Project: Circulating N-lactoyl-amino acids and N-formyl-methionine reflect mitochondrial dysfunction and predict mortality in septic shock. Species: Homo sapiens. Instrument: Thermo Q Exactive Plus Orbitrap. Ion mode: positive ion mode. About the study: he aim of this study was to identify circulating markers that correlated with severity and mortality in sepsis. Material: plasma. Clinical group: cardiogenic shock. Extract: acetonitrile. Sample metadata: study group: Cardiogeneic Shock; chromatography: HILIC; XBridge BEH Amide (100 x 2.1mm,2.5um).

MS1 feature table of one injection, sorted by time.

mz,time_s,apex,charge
742.537,95,3.2e5,1
193.143,95,3.2e5,-
84.730,95,2.5e5,-
81.393,95,2.3e5,-
357.206,95,2.0e5,-
877.685,95,1.8e5,-
177.112,95,1.7e5,-
547.218,95,1.4e5,-
799.636,95,1.1e5,-
169.133,95,9.3e4,-
706.537,96,6.4e5,1
798.565,96,4.1e5,-
159.101,96,4.1e5,-
86.096,96,3.8e5,-
720.589,96,3.4e5,1
329.232,96,3.1e5,-
300.134,96,3.1e5,-
194.139,96,2.1e5,-
203.081,96,1.9e5,-
549.344,96,1.8e5,-
143.107,96,1.6e5,-
720.552,96,1.5e5,-
615.244,96,1.4e5,-
800.576,96,1.3e5,-
81.617,96,1.2e5,-
132.044,96,1.1e5,-
757.621,97,9.3e5,-
398.326,97,8.3e5,1
691.266,97,7.7e5,1
776.579,97,6.7e5,1
428.374,97,5.8e5,-
673.527,97,5.3e5,1
816.620,97,5.3e5,1
414.300,97,4.9e5,1
783.635,97,4.6e5,1
432.310,97,4.5e5,-
256.300,97,4.5e5,-
904.590,97,4.2e5,1
627.534,97,4.2e5,1
727.574,97,4.1e5,1
591.318,97,3.6e5,1
308.078,97,3.6e5,-
717.589,97,3.3e5,-
466.298,97,3.2e5,-
275.039,97,2.8e5,-
298.347,97,2.7e5,-
78.061,97,2.4e5,-
448.342,97,2.2e5,-
81.064,97,1.9e5,-
715.574,97,1.9e5,-
75.059,97,1.8e5,-
807.635,97,1.8e5,-
755.606,97,1.8e5,-
844.654,97,1.7e5,-
218.121,97,1.6e5,-
590.453,97,1.6e5,-
277.036,97,1.6e5,-
717.557,97,1.5e5,-
603.534,97,1.5e5,-
781.619,97,1.4e5,-
797.653,97,1.2e5,-
464.282,97,1.2e5,-
197.128,97,1.0e5,-
230.140,97,7.4e4,-
316.111,98,8.2e5,1
372.311,98,6.0e5,-
494.287,98,4.8e5,-
396.310,98,3.5e5,-
394.295,98,3.0e5,-
799.668,98,2.8e5,1
592.469,98,2.0e5,-
818.638,98,2.0e5,-
506.360,98,1.9e5,-
157.083,98,1.9e5,-
500.304,98,1.8e5,-
180.102,98,1.7e5,-
462.267,98,1.5e5,-
725.558,98,1.4e5,-
158.117,98,1.3e5,-
140.011,98,8.5e4,-
842.634,98,8.5e4,-
605.333,98,7.6e4,-
589.302,100,3.3e5,1
550.386,100,2.9e5,-
164.070,100,2.4e5,-
572.371,100,2.1e5,-
365.232,100,1.4e5,-
303.170,100,1.3e5,-
466.329,100,1.1e5,-
564.438,100,1.1e5,-
124.043,100,1.0e5,-
140.071,100,9.7e4,-
116.107,100,7.8e4,-
285.123,101,9.7e5,-
392.279,101,3.0e5,-
179.128,101,2.6e5,-
156.102,101,2.3e5,-
300.217,101,1.3e5,-
166.053,101,8.6e4,-
301.118,101,8.3e4,-
733.324,101,4.9e4,-
570.356,102,7.4e5,1
548.372,102,3.2e5,1
104.106,102,3.0e5,-
582.423,102,2.1e5,-
580.409,102,2.1e5,-
806.469,102,2.0e5,-
566.321,102,1.7e5,-
602.392,102,1.3e5,-
536.370,102,9.0e4,-
490.353,102,8.3e4,-
508.376,103,9.5e5,1
356.279,103,8.8e5,1
780.455,103,4.2e5,1
578.392,103,4.0e5,1
510.393,103,3.1e5,-
366.263,103,3.0e5,-
438.297,103,1.8e5,-
350.070,103,1.5e5,-
804.455,103,1.5e5,-
545.126,103,1.1e5,-
130.083,103,7.4e4,-
508.340,104,2.5e5,1
124.083,104,1.9e5,-
302.215,104,1.5e5,-
528.310,104,1.3e5,-
872.769,104,1.1e5,-
112.076,104,5.7e4,-
80.049,106,9.1e5,-
480.309,106,7.3e5,1
391.284,106,1.8e5,-
504.308,106,1.1e5,-
122.096,106,1.0e5,-
87.510,106,7.9e4,-
598.266,106,6.8e4,-
346.009,106,6.2e4,-
319.165,106,5.1e4,-
184.060,107,7.2e5,1
340.248,107,4.7e5,1
330.264,107,2.5e5,-
195.113,107,1.9e5,-
139.087,107,1.7e5,-
132.102,107,1.6e5,-
111.055,107,1.3e5,-
166.050,107,7.0e4,-
369.351,107,5.2e4,-
848.769,107,3.9e4,-
117.102,107,3.9e4,-
500.276,108,1.2e5,-
154.086,108,8.7e4,-
585.267,108,8.4e4,-
93.021,108,6.7e4,-
78.285,108,6.0e4,-
873.773,108,5.4e4,-
115.039,108,5.2e4,-
898.784,108,4.7e4,-
192.105,108,3.9e4,-
454.293,109,6.8e5,1
185.044,109,3.5e5,-
203.055,109,2.9e5,-
203.091,109,2.7e5,-
266.123,109,2.5e5,-
139.003,109,2.4e5,-
78.173,109,1.5e5,-
111.008,109,1.3e5,-
175.060,109,1.1e5,-
408.228,109,6.7e4,-
677.550,109,6.6e4,-
476.276,109,5.7e4,-
517.331,109,5.7e4,-
418.224,109,5.2e4,-
129.066,109,4.7e4,-
482.294,109,4.4e4,-
428.279,109,4.2e4,-
494.287,110,5.6e5,1
400.342,110,4.8e5,-
157.050,110,4.1e5,-
144.102,110,3.2e5,-
145.076,110,1.7e5,-
398.326,110,1.6e5,-
179.118,110,1.6e5,-
874.784,110,1.4e5,1
673.527,110,1.0e5,-
500.304,110,8.8e4,-
592.320,110,7.3e4,-
175.034,110,6.3e4,-
587.287,110,6.0e4,-
723.541,110,5.5e4,-
166.032,110,3.7e4,-
381.111,110,3.7e4,-
218.092,112,6.9e5,1
86.060,112,5.6e5,-
271.079,112,5.4e5,1
298.155,112,2.0e5,1
230.085,112,1.9e5,-
372.311,112,1.7e5,-
183.113,112,1.4e5,-
115.050,112,1.3e5,-
585.266,112,1.1e5,-
458.216,112,9.1e4,-
